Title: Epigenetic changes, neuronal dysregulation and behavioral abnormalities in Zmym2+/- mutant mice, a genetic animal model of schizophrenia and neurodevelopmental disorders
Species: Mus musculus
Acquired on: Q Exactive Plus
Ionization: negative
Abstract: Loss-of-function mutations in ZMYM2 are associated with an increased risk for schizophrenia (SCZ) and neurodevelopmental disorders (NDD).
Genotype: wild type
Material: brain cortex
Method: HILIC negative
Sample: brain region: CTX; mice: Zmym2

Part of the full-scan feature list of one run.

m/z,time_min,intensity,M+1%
76.970,1.75,1.2e6,-
122.025,1.75,4.7e5,-
127.015,1.75,1.5e5,-
266.090,1.76,2.6e5,-
100.934,1.76,3.6e5,-
89.024,1.77,1.2e6,-
97.988,1.77,9.0e5,-
124.040,1.77,3.5e5,-
303.030,1.77,1.7e5,-
243.042,1.77,1.5e5,-
122.025,1.77,6.6e5,-
164.035,1.77,1.8e5,-
200.066,1.77,1.3e5,-
133.051,1.77,1.2e5,-
101.024,1.78,1.0e6,-
138.056,1.78,2.8e5,-
200.047,1.78,1.4e5,-
182.046,1.78,5.9e5,-
602.347,1.78,2.7e5,-
83.025,1.78,1.2e5,-
90.986,1.79,5.7e5,-
94.981,1.79,5.5e5,-
381.007,1.79,3.0e5,-
347.048,1.79,2.2e5,-
282.039,1.79,1.7e5,-
506.325,1.79,1.3e5,-
111.028,1.79,7.7e5,-
123.012,1.79,2.9e5,-
105.019,1.79,1.4e5,-
242.694,1.80,4.0e5,-
94.030,1.80,1.9e5,-
96.045,1.80,1.6e5,-
132.030,1.80,1.6e5,-
116.929,1.80,1.2e5,-
487.132,1.80,1.1e6,20
97.988,1.80,8.3e5,-
325.066,1.80,6.0e5,14
117.019,1.80,4.2e5,-
243.428,1.80,3.0e5,-
328.040,1.80,2.5e5,-
120.046,1.80,1.5e5,-
112.986,1.80,1.2e5,-
122.025,1.81,6.2e5,8
108.046,1.81,4.3e5,12
75.009,1.81,2.0e5,-
202.061,1.81,2.2e5,-
307.062,1.81,2.1e5,-
509.114,1.81,1.4e5,-
153.039,1.82,4.5e5,-
141.039,1.82,2.5e5,-
122.976,1.82,1.8e5,-
130.944,1.82,2.4e5,-
246.070,1.82,1.5e5,-
126.056,1.82,1.5e5,-
95.997,1.83,3.4e5,-
96.045,1.83,1.6e5,-
555.351,1.84,8.5e5,-
89.024,1.84,1.4e6,-
580.363,1.84,8.8e5,35
582.379,1.84,5.1e5,36
99.009,1.85,1.2e5,-
101.024,1.86,1.1e6,-
97.988,1.86,8.1e5,-
122.025,1.86,5.2e5,-
480.310,1.86,4.7e5,24
556.354,1.87,1.8e5,-
124.040,1.88,2.7e5,-
108.996,1.89,9.0e5,-
89.024,1.90,1.3e6,-
71.014,1.90,1.0e6,-
95.997,1.90,3.0e5,-
73.029,1.90,3.8e5,-
97.988,1.91,9.1e5,-
123.012,1.91,3.2e5,-
98.025,1.91,1.2e5,-
129.020,1.92,1.5e5,-
71.014,1.93,1.1e6,-
90.986,1.94,7.2e5,-
94.981,1.94,7.1e5,-
85.030,1.94,5.5e5,-
149.995,1.94,1.4e5,-
141.017,1.94,1.1e6,-
95.997,1.94,3.0e5,-
75.009,1.94,1.4e5,-
122.976,1.94,1.4e5,-
73.029,1.96,4.1e5,-
71.014,1.97,1.2e6,-
85.030,1.97,5.8e5,-
173.958,1.97,4.5e5,-
89.024,1.98,1.5e6,-
161.046,1.98,1.7e5,-
95.997,1.99,3.0e5,-
215.033,1.99,2.7e5,-
75.009,1.99,1.4e5,-
146.966,1.99,8.3e5,-
94.981,1.99,6.8e5,-
85.030,1.99,6.0e5,7
143.992,1.99,1.2e5,-
108.996,2.00,1.0e6,-
97.988,2.00,9.6e5,-
73.030,2.00,4.3e5,-
123.056,2.00,2.8e5,-
113.024,2.00,8.2e5,-
143.035,2.00,2.3e5,-
123.012,2.01,2.7e5,-
85.030,2.01,6.1e5,-
95.997,2.02,3.1e5,-
173.958,2.02,5.0e5,-
119.947,2.02,1.6e5,-
89.024,2.03,1.4e6,-
131.035,2.03,2.0e5,-
125.047,2.03,1.4e5,-
217.049,2.04,1.8e5,-
149.995,2.04,1.6e5,-
94.981,2.05,6.4e5,-
253.093,2.05,2.6e5,-
89.024,2.05,1.5e6,-
95.997,2.05,3.5e5,-
75.009,2.06,1.5e5,-
141.017,2.07,1.3e6,6
176.043,2.07,6.6e5,-
115.040,2.07,1.6e5,-
257.089,2.07,1.5e5,-
116.973,2.07,1.2e5,-
97.988,2.07,9.2e5,-
73.029,2.07,4.5e5,-
276.943,2.07,1.3e5,-
163.061,2.08,7.9e5,-
123.056,2.09,2.5e5,-
97.029,2.09,1.5e5,-
245.044,2.10,2.4e5,-
305.082,2.11,2.4e5,-
173.958,2.11,5.6e5,-
75.009,2.11,1.5e5,-
109.041,2.12,4.5e5,-
209.067,2.12,3.2e5,-
95.997,2.12,3.1e5,-
90.986,2.12,4.6e5,-
272.062,2.12,1.6e5,-
151.040,2.13,3.8e5,-
108.996,2.13,9.4e5,-
94.981,2.13,7.0e5,-
119.035,2.13,6.5e5,-
131.035,2.13,2.7e5,-
95.997,2.14,3.3e5,-
97.988,2.15,9.5e5,-
122.976,2.15,1.6e5,-
109.041,2.15,8.0e5,-
123.056,2.15,2.6e5,8
91.030,2.15,1.3e5,-
226.063,2.17,1.7e5,-
136.937,2.17,1.3e5,-
76.970,2.17,1.5e6,-
131.035,2.17,2.9e5,-
73.030,2.18,3.7e5,-
97.004,2.18,1.7e5,-
122.976,2.18,1.6e5,-
110.036,2.19,2.9e5,-
109.041,2.19,1.0e6,-
152.047,2.19,3.3e5,-
346.064,2.19,1.9e5,-
81.046,2.19,1.5e5,-
83.014,2.19,1.3e5,-
114.031,2.19,2.8e5,-
76.970,2.20,1.5e6,-
157.037,2.21,1.2e6,5
179.056,2.21,3.3e5,-
75.009,2.21,1.4e5,-
324.082,2.21,1.3e5,-
71.014,2.22,8.1e5,-
97.004,2.22,3.2e5,-
155.010,2.22,1.2e6,-
114.031,2.22,3.5e5,-
116.035,2.22,1.4e5,-
130.087,2.23,1.8e5,-
97.004,2.23,3.4e5,-
91.030,2.23,1.2e5,-
76.970,2.24,1.3e6,-
71.014,2.24,7.6e5,-
277.051,2.24,1.8e5,-
302.073,2.24,9.3e5,-
149.046,2.24,6.2e5,-
275.054,2.24,4.9e5,-
131.035,2.24,3.2e5,-
152.047,2.24,2.9e5,-
71.014,2.26,7.5e5,-
239.078,2.26,5.6e5,-
123.056,2.26,2.2e5,-
221.067,2.26,1.2e5,-
95.997,2.26,3.9e5,-
135.044,2.26,1.6e5,-
158.912,2.27,7.2e5,-
155.010,2.28,1.1e6,-
108.996,2.28,8.3e5,-
127.015,2.28,1.3e5,-
122.976,2.29,1.6e5,-
126.003,2.29,1.3e5,-
97.988,2.30,1.1e6,-
90.986,2.30,4.9e5,-
136.937,2.30,1.4e5,-
95.997,2.31,3.6e5,-
123.012,2.31,1.7e5,-
73.029,2.31,2.8e5,-
97.988,2.33,1.0e6,-
73.030,2.33,3.1e5,-
136.937,2.33,1.5e5,-
155.947,2.34,8.6e5,-
328.040,2.34,1.2e5,-
123.056,2.34,2.2e5,-
160.912,2.35,7.2e5,-
97.988,2.36,1.1e6,-
153.031,2.37,8.7e5,7
123.012,2.37,1.6e5,-
121.030,2.37,1.5e5,-
155.010,2.38,1.3e6,-
244.066,2.38,2.4e5,20
95.997,2.38,3.9e5,-
75.009,2.38,1.2e5,-
136.937,2.39,1.7e5,-
76.970,2.40,1.4e6,-
108.996,2.40,7.3e5,-
299.063,2.40,1.4e5,-
94.981,2.40,7.4e5,-
95.997,2.40,3.4e5,-
97.988,2.40,1.1e6,-
121.030,2.40,4.1e5,-
76.970,2.42,1.4e6,-
130.087,2.42,2.1e5,-
123.056,2.42,1.9e5,-
121.030,2.43,6.8e5,12
305.082,2.43,2.3e5,-
155.010,2.44,1.2e6,-
97.988,2.44,1.1e6,-
173.958,2.44,8.1e5,-
101.024,2.44,3.7e5,-
123.056,2.44,2.0e5,-
121.030,2.45,7.7e5,-
94.981,2.45,7.6e5,-
95.997,2.45,3.7e5,-
73.030,2.45,3.4e5,5
123.012,2.45,1.7e5,-
177.047,2.46,1.5e5,-
97.989,2.47,9.4e5,-
94.981,2.47,7.3e5,-
73.030,2.47,3.2e5,-
101.024,2.47,3.9e5,-
285.047,2.48,6.3e5,-
119.017,2.48,6.2e5,-
267.036,2.48,1.9e5,-
202.054,2.48,1.3e5,-
115.921,2.48,1.2e5,-
136.937,2.48,1.6e5,-
236.106,2.48,1.6e5,16
95.997,2.49,3.0e5,-
73.030,2.49,2.9e5,-
176.043,2.50,8.3e5,-
193.054,2.50,5.0e5,-
746.516,2.50,5.0e5,47
722.516,2.50,2.3e5,43
738.511,2.50,1.4e5,43
169.963,2.50,3.1e5,-
748.532,2.50,1.7e5,-
174.059,2.51,1.5e5,-
175.035,2.51,1.2e5,-
341.110,2.53,1.0e6,13
89.024,2.53,7.1e5,-
404.105,2.53,6.5e5,14
700.532,2.53,1.6e5,51
379.083,2.53,1.5e5,-
76.970,2.53,1.4e6,-
155.010,2.53,1.1e6,-
377.086,2.53,4.1e5,-
170.960,2.53,2.2e5,-
136.937,2.53,1.8e5,-
155.947,2.54,1.0e6,-
156.944,2.54,6.8e5,-
73.030,2.54,2.9e5,-
123.057,2.55,2.1e5,-
232.925,2.56,1.3e6,-
173.958,2.56,9.1e5,17
174.955,2.56,6.9e5,-
246.941,2.56,3.4e5,-
233.924,2.56,2.3e5,-
208.069,2.56,2.1e5,-
94.981,2.56,7.2e5,-
234.922,2.56,1.5e5,-
253.021,2.57,4.0e5,-
292.892,2.57,4.0e5,-
276.943,2.57,1.3e5,-
146.966,2.57,8.6e5,-
156.952,2.57,1.4e5,-
85.030,2.58,1.3e5,-
141.017,2.58,1.2e6,-
188.971,2.58,3.8e5,-
73.030,2.58,3.1e5,-
187.973,2.59,5.5e5,-
254.961,2.59,1.8e5,-
136.937,2.59,1.6e5,-
76.970,2.61,1.2e6,-
88.040,2.61,8.3e5,-
125.024,2.61,3.8e5,-
89.024,2.61,7.6e5,-
169.963,2.61,2.5e5,-
100.934,2.62,2.0e5,-
97.988,2.62,9.7e5,-
99.009,2.62,4.7e5,-
101.024,2.62,4.2e5,7
94.981,2.63,8.1e5,-
125.024,2.63,7.8e5,-
73.029,2.63,3.6e5,-
130.062,2.63,1.5e6,-
97.029,2.63,1.8e5,-
71.014,2.64,3.4e5,-
179.048,2.64,5.8e5,-
130.082,2.64,4.3e5,-
289.073,2.64,1.3e5,-
76.970,2.65,1.1e6,-
122.976,2.65,3.0e5,-
261.059,2.65,2.0e5,-
445.132,2.65,1.5e5,-
97.029,2.66,3.5e5,-
71.014,2.68,4.5e5,-
100.934,2.68,2.7e5,-
311.155,2.68,1.7e5,-
390.255,2.68,1.4e5,-
126.028,2.68,1.4e5,-
212.091,2.68,5.4e5,14
122.976,2.68,3.1e5,-
179.080,2.68,1.7e5,-
131.084,2.68,3.2e5,-
152.044,2.68,2.5e5,-
111.009,2.68,1.7e5,-
283.164,2.68,1.3e5,-
310.151,2.69,1.3e6,-
132.092,2.69,3.7e5,-
75.009,2.69,2.1e5,-
283.139,2.69,2.0e5,-
215.033,2.69,1.4e6,8
95.014,2.69,2.2e5,-
142.023,2.69,1.4e5,-
94.981,2.70,5.3e5,-
121.030,2.70,1.9e5,-
147.030,2.70,1.6e5,-
97.988,2.71,9.3e5,-
113.024,2.71,7.1e5,-
129.019,2.71,5.6e5,-
215.040,2.71,5.0e5,-
83.014,2.71,3.8e5,-
452.140,2.71,1.3e5,-
240.081,2.72,1.1e6,22
89.024,2.72,9.9e5,-
359.120,2.72,9.5e5,-
178.824,2.72,9.1e5,-
97.029,2.72,7.0e5,-
179.287,2.72,6.6e5,-
71.014,2.72,6.1e5,-
433.297,2.72,3.3e5,27
382.136,2.72,3.2e5,-
589.217,2.72,2.5e5,-
160.033,2.72,1.8e5,-
605.191,2.72,1.2e5,-
101.024,2.72,1.3e6,-
436.166,2.72,7.6e5,18
165.034,2.72,3.8e5,-
265.103,2.72,3.0e5,-
128.072,2.72,2.6e5,-
433.182,2.72,1.3e5,-
221.013,2.72,1.1e6,-
368.109,2.72,3.6e5,-
166.029,2.72,3.0e5,-
179.292,2.72,2.3e5,-
85.030,2.73,1.0e6,-
73.029,2.73,5.5e5,-
143.035,2.73,4.9e5,-
177.041,2.73,1.4e6,-
472.179,2.73,5.9e5,-
79.019,2.73,1.5e5,-
241.092,2.74,8.8e5,-
179.069,2.74,3.3e5,-
366.110,2.75,5.3e5,-
75.009,2.75,3.1e5,-
105.019,2.75,2.9e5,-
179.081,2.75,2.3e5,-
173.018,2.75,2.0e5,-
129.019,2.75,5.3e5,-
116.035,2.75,3.1e5,-
131.059,2.75,2.8e5,-
353.201,2.75,2.1e5,-
182.064,2.75,2.1e5,-
179.032,2.75,2.0e5,-
284.111,2.75,1.6e5,-
459.294,2.75,1.5e5,-
473.182,2.75,1.4e5,-
101.024,2.75,1.0e6,-
131.035,2.76,1.8e5,-
178.044,2.76,1.2e5,-
71.014,2.77,4.5e5,-
299.088,2.77,4.4e5,-
310.126,2.77,4.4e5,-
323.190,2.78,1.5e5,-
